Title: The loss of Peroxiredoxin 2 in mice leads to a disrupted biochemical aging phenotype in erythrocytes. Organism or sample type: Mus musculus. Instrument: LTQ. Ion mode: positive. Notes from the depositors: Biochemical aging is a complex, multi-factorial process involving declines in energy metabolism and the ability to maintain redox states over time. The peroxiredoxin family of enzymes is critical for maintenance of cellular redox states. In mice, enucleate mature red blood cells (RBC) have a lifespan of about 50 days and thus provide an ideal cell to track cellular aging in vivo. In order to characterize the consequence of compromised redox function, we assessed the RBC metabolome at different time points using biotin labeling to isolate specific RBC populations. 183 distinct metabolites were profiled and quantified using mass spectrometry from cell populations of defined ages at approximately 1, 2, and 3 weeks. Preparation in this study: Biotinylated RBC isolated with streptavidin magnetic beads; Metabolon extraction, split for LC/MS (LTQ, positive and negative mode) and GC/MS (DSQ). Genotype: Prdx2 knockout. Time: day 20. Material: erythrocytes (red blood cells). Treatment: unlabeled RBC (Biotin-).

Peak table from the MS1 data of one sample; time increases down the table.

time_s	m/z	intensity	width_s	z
316	479.0	6.2e4	5	-
316	835.2	5.5e4	5	1
316	255.2	5.3e4	4	-
316	166.1	4.9e4	20	-
316	828.8	4.4e4	3	-
316	276.1	4.3e4	2	-
316	768.0	4.0e4	3	-
316	658.5	2.9e4	1	-
316	294.3	2.9e4	6	-
316	157.2	2.7e4	9	-
316	824.4	1.9e4	7	-
316	823.3	1.8e4	5	-
316	220.2	1.8e4	16	-
316	826.4	1.7e4	2	-
316	736.7	1.7e4	3	-
316	238.2	1.5e4	8	-
316	296.3	1.5e4	2	-
316	737.6	1.5e4	3	-
316	192.2	1.4e4	14	-
316	549.3	1.3e4	4	-
316	909.4	1.2e4	3	-
316	134.3	1.2e4	3	-
316	695.3	1.1e4	6	-
316	694.5	1.0e4	3	-
316	761.9	6.0e4	2	-
316	412.0	6.0e4	7	-
316	646.6	4.6e4	2	-
316	267.2	4.0e4	6	-
316	103.2	3.2e4	21	-
316	532.2	2.8e4	3	-
316	537.5	2.7e4	6	-
316	573.4	2.6e4	4	-
316	232.1	2.3e4	10	-
316	612.5	2.2e4	5	-
316	170.2	2.0e4	6	-
316	266.3	1.8e4	7	-
316	818.4	1.6e4	3	-
316	614.5	1.4e4	7	-
316	521.1	1.4e4	5	-
316	574.9	1.4e4	3	-
316	219.2	1.2e4	7	-
317	165.0	5.1e4	5	-
317	321.4	4.9e4	2	-
317	572.3	4.2e4	2	-
317	404.3	3.8e4	3	-
317	674.5	3.2e4	2	1
317	551.3	2.8e4	2	-
317	640.4	2.5e4	5	-
317	439.1	2.4e4	5	-
317	483.3	2.4e4	4	-
317	518.9	2.2e4	2	-
317	453.2	2.2e4	4	-
317	851.1	1.9e4	6	-
317	254.2	1.9e4	11	-
317	485.4	1.5e4	5	-
317	888.6	1.4e4	4	-
317	642.4	8.1e3	2	-
317	750.3	6.5e4	10	-
317	712.5	6.4e4	2	-
317	852.0	5.9e4	3	-
317	831.2	3.4e4	4	-
317	492.1	2.5e4	5	-
317	187.1	2.3e4	6	-
317	867.2	2.3e4	6	1
317	874.9	2.0e4	3	-
317	877.9	1.9e4	4	-
317	520.0	1.7e4	5	-
317	674.0	1.2e4	4	-
317	143.2	1.1e4	10	-
318	808.2	4.1e4	3	-
318	578.3	4.1e4	4	-
318	856.0	4.0e4	4	-
318	268.2	3.2e4	19	-
318	608.2	2.7e4	6	-
318	602.1	2.3e4	5	-
318	711.0	2.1e4	3	-
318	735.4	2.0e4	7	-
318	513.4	1.9e4	4	-
318	825.5	1.7e4	6	-
318	530.3	1.5e4	4	-
318	594.1	1.2e4	6	-
318	234.1	4.3e4	16	-
318	334.2	4.3e4	2	-
318	312.2	4.1e4	3	-
318	702.2	3.9e4	6	-
318	477.2	3.9e4	5	-
318	578.8	2.7e4	3	-
318	798.5	2.6e4	2	-
318	698.4	2.3e4	2	-
318	589.4	2.2e4	2	-
318	637.9	1.9e4	2	-
318	582.9	1.4e4	2	-
318	299.2	5.6e4	14	-
318	408.2	4.8e4	8	-
318	409.2	4.0e4	3	-
318	724.3	3.2e4	3	-
318	703.4	3.1e4	9	-
318	765.5	3.0e4	8	-
318	823.7	2.5e4	5	-
318	814.9	2.4e4	8	-
318	261.4	1.7e4	3	-
318	669.8	1.7e4	4	-
319	227.2	5.5e4	6	-
319	722.9	5.0e4	2	-
319	729.9	4.6e4	4	-
319	315.2	4.1e4	10	-
319	147.2	3.6e4	21	-
319	745.5	2.8e4	7	-
319	508.2	2.0e4	4	-
319	680.4	1.6e4	5	-
319	509.3	1.4e4	8	-
319	679.3	1.3e4	6	-
319	593.3	1.0e4	3	-
319	152.2	6.2e4	20	-
319	129.1	3.8e4	21	-
319	728.0	3.8e4	3	-
319	744.5	2.9e4	8	-
319	527.6	2.0e4	8	-
319	514.3	1.5e4	4	-
319	731.4	1.5e4	2	-
319	529.1	1.3e4	3	-
320	764.5	6.2e4	8	-
320	727.4	5.2e4	2	-
320	378.2	4.5e4	5	-
320	483.9	4.0e4	3	1
320	630.4	3.9e4	2	-
320	388.2	3.3e4	10	-
320	618.4	2.2e4	2	-
320	818.7	1.8e4	2	-
320	616.4	1.7e4	4	-
320	701.4	1.6e4	6	-
320	252.2	1.4e4	5	-
320	131.2	1.2e4	5	-
320	413.3	6.3e4	11	-
320	169.1	4.8e4	47	-
320	574.2	3.8e4	3	-
320	711.6	2.6e4	6	-
320	794.7	2.5e4	2	-
320	482.2	2.3e4	6	-
320	590.3	1.8e4	6	-
320	782.5	1.8e4	2	-
320	286.2	6.1e4	10	-
320	506.1	5.2e4	4	-
320	702.5	4.6e4	4	-
320	511.4	4.5e4	2	-
320	510.3	3.9e4	4	-
320	544.1	3.4e4	1	-
320	759.5	2.8e4	6	-
320	475.3	2.8e4	5	-
320	724.9	2.7e4	6	-
320	164.3	2.6e4	4	-
320	575.3	2.6e4	3	-
320	827.2	2.1e4	5	-
320	178.2	2.1e4	15	-
320	665.5	1.6e4	4	-
320	148.2	1.3e4	8	-
321	390.4	5.8e4	4	-
321	835.8	3.5e4	4	-
321	505.4	2.9e4	5	-
321	659.9	2.9e4	3	-
321	250.2	2.0e4	12	-
321	734.9	1.5e4	3	-
321	798.8	1.4e4	3	-
321	889.2	1.4e4	2	-
321	153.2	1.3e4	14	-
321	549.4	1.3e4	2	-
321	145.2	1.2e4	6	-
321	756.5	6.7e4	2	-
321	483.4	2.1e4	6	-
321	707.2	2.0e4	6	-
321	706.5	2.0e4	7	-
321	773.4	1.9e4	3	-
321	667.9	1.8e4	4	-
321	841.8	1.7e4	4	-
321	666.5	1.4e4	3	-
321	845.7	1.3e4	5	-
321	134.3	1.2e4	2	-
321	606.6	8.4e3	3	-
322	440.1	5.6e4	8	-
322	792.5	4.8e4	8	1
322	432.4	4.2e4	15	-
322	212.2	2.7e4	7	-
322	240.2	2.3e4	13	-
322	822.5	2.1e4	15	-
322	457.2	2.0e4	4	-
322	739.8	1.9e4	4	-
322	609.1	1.7e4	4	-
322	801.8	1.5e4	3	-
322	625.2	1.4e4	5	-
322	194.3	1.4e4	5	-
322	651.4	1.4e4	2	-
322	785.5	5.3e4	3	1
322	453.7	4.7e4	3	-
322	241.2	4.1e4	10	-
322	689.1	3.6e4	2	-
322	480.0	3.3e4	6	-
322	771.5	2.4e4	5	-
322	740.4	1.9e4	8	-
322	820.5	1.8e4	5	-
322	777.3	1.8e4	4	-
322	552.9	1.8e4	4	-
322	628.5	1.5e4	3	-
322	595.4	1.2e4	3	-
322	271.2	6.7e4	2	-
322	303.3	5.4e4	4	-
322	317.3	4.7e4	7	-
322	369.3	2.9e4	7	-
322	462.4	2.9e4	4	-
322	817.6	2.7e4	6	-
322	263.3	2.4e4	6	-
322	294.2	2.4e4	4	-
322	798.4	1.6e4	6	-
322	709.2	1.5e4	7	-
323	447.2	5.3e4	5	-
323	309.2	3.7e4	3	-
323	518.3	3.2e4	3	-
323	660.7	2.5e4	4	-
323	160.3	1.8e4	4	-
323	664.5	1.7e4	5	-
323	543.4	1.5e4	4	-
323	878.3	1.2e4	3	-
323	708.3	1.1e4	2	-
323	392.2	5.6e4	10	-
323	167.0	5.0e4	46	-
323	532.2	3.3e4	2	-
323	718.3	2.8e4	8	-
323	577.5	2.1e4	10	-
323	751.4	2.0e4	3	-
323	541.3	1.5e4	2	-
323	622.6	8.9e3	2	-
324	469.4	5.2e4	3	-
324	717.7	3.8e4	2	-
324	635.2	3.7e4	7	-
324	451.2	2.7e4	2	-
324	844.5	2.0e4	3	-
324	619.8	1.4e4	3	-
324	215.3	6.6e4	2	-
324	264.1	6.5e4	2	-
324	791.5	5.3e4	7	-
324	446.4	4.2e4	2	-
324	466.1	3.2e4	4	-
324	210.2	2.6e4	11	-
324	730.6	2.4e4	7	-
324	491.5	2.4e4	4	-
324	236.2	2.3e4	2	-
324	859.7	2.2e4	3	-
324	673.3	1.8e4	3	-
324	575.9	1.8e4	4	-
324	188.2	1.7e4	13	-
324	696.4	1.6e4	4	-
324	261.2	1.4e4	5	-
324	732.5	1.4e4	2	-
324	694.1	1.2e4	2	-
324	148.3	1.2e4	5	-
324	563.3	9.1e3	4	-
324	454.0	5.0e4	6	-
324	493.3	3.8e4	3	-
324	452.2	3.5e4	3	-
324	495.4	3.5e4	4	-
324	422.1	3.1e4	14	-
324	858.3	1.5e4	8	-
324	193.2	1.2e4	3	-
324	529.8	1.2e4	2	-
325	843.6	4.6e4	2	-
325	489.3	4.1e4	7	-
325	705.8	2.8e4	3	-
325	490.3	2.3e4	9	-
325	829.9	2.1e4	3	1
325	799.4	1.9e4	4	-
325	163.1	1.7e4	4	-
325	645.4	9.1e3	3	-
325	316.2	4.7e4	11	-
325	831.8	3.4e4	8	-
325	539.4	2.7e4	5	-
325	789.0	2.1e4	6	-
325	104.2	1.9e4	14	-
325	615.2	9.7e3	4	-
325	176.1	8.7e3	3	-
326	872.7	4.4e4	2	-
326	374.2	4.2e4	4	-
326	778.3	4.2e4	5	-
326	755.1	1.9e4	4	-
326	497.4	1.7e4	3	-
326	783.5	1.5e4	3	-
326	857.5	1.4e4	3	-
326	865.6	1.2e4	5	-
326	118.3	9.0e3	4	-
326	285.2	4.7e4	3	-
326	613.3	2.8e4	2	-
326	437.6	2.7e4	4	-
326	533.5	2.5e4	4	-
326	558.2	2.1e4	4	-
326	475.4	6.9e4	2	-
326	439.3	4.3e4	3	-
326	494.3	4.3e4	2	-
326	537.5	2.2e4	6	-
326	267.3	2.2e4	9	-
326	584.2	1.5e4	2	-
326	582.7	1.4e4	4	-
326	693.1	1.3e4	4	-
327	263.2	5.4e4	2	-
327	436.3	4.6e4	7	-
327	771.8	4.1e4	4	-
327	505.2	3.1e4	3	-
327	898.6	2.6e4	2	1
327	904.8	1.9e4	4	-
327	952.9	1.6e4	3	-
327	906.2	1.5e4	2	-
327	654.0	5.0e4	2	-
327	319.2	4.9e4	4	-
327	283.2	4.5e4	11	-
327	724.8	2.2e4	5	-
327	904.3	2.0e4	5	-
327	586.3	1.9e4	6	-
327	630.3	1.0e4	2	-
328	721.5	5.0e4	7	-
328	727.5	3.6e4	2	-
328	487.1	3.3e4	1	-
328	554.2	3.0e4	3	-
328	637.4	2.6e4	4	-
328	731.7	2.1e4	2	-
328	800.5	2.1e4	7	-
328	388.5	1.9e4	2	-
328	805.4	1.9e4	4	-
328	828.7	1.6e4	2	-
328	576.4	1.1e4	4	-
328	550.3	6.5e4	2	-
328	511.6	6.3e4	3	-
328	408.2	3.6e4	3	-
328	728.5	3.5e4	3	-
328	596.4	3.3e4	2	-
328	315.4	3.1e4	4	-
328	701.0	2.6e4	4	-
328	762.5	2.4e4	6	-
328	406.1	2.4e4	4	-
328	473.5	2.3e4	3	-
328	846.4	2.2e4	4	-
328	540.3	1.8e4	5	-
328	697.4	1.4e4	3	-
328	384.2	6.6e4	2	-
328	423.3	3.9e4	3	-
328	511.2	3.3e4	4	-
328	748.7	2.8e4	5	1
328	683.2	2.8e4	3	-
328	777.6	2.5e4	7	-
328	628.4	1.6e4	6	-
329	375.3	6.2e4	3	-
329	322.2	6.0e4	3	-
329	681.6	5.3e4	1	-
329	326.2	4.6e4	3	-
329	706.5	3.5e4	3	-
329	312.3	2.7e4	8	-
329	718.8	2.6e4	3	-
329	741.0	2.4e4	2	-
329	711.3	1.9e4	4	-
329	688.2	1.8e4	5	-
329	564.4	1.7e4	3	-
329	594.5	1.5e4	4	-
329	621.5	1.4e4	3	-
329	131.2	1.2e4	5	-
329	583.5	1.1e4	4	-
329	177.2	1.1e4	3	-
329	674.4	9.7e3	2	-
329	763.1	9.6e3	3	-
329	752.4	5.7e4	8	-
329	629.8	4.4e4	2	1
329	310.3	4.2e4	5	-
329	512.2	3.8e4	5	1
329	572.4	3.1e4	3	-
329	758.3	3.0e4	13	-
329	388.2	2.6e4	6	-
329	408.5	2.6e4	2	-
329	523.5	2.5e4	6	-
329	826.7	2.4e4	3	-
329	364.1	2.3e4	8	-
329	295.2	2.1e4	7	-
329	623.2	1.9e4	4	-
329	296.2	1.4e4	3	-
329	216.1	1.4e4	4	-
329	248.1	1.2e4	3	-
329	145.2	9.0e3	3	-
329	483.3	4.2e4	1	-
329	736.3	1.8e4	7	-
329	577.3	1.5e4	3	-
330	550.3	6.1e4	2	-
330	418.5	6.1e4	7	-
330	500.2	5.9e4	2	1
330	850.5	4.9e4	2	1
330	242.3	1.7e4	5	-
330	492.4	1.7e4	4	-
330	625.2	1.6e4	8	-
330	677.4	1.6e4	3	-
330	633.7	1.5e4	4	-
330	764.3	1.4e4	10	-
330	211.2	1.4e4	10	-
330	320.2	5.9e4	5	-
330	321.3	4.3e4	7	-
330	313.3	3.5e4	10	-
330	607.7	3.0e4	2	-
330	824.3	2.8e4	7	-
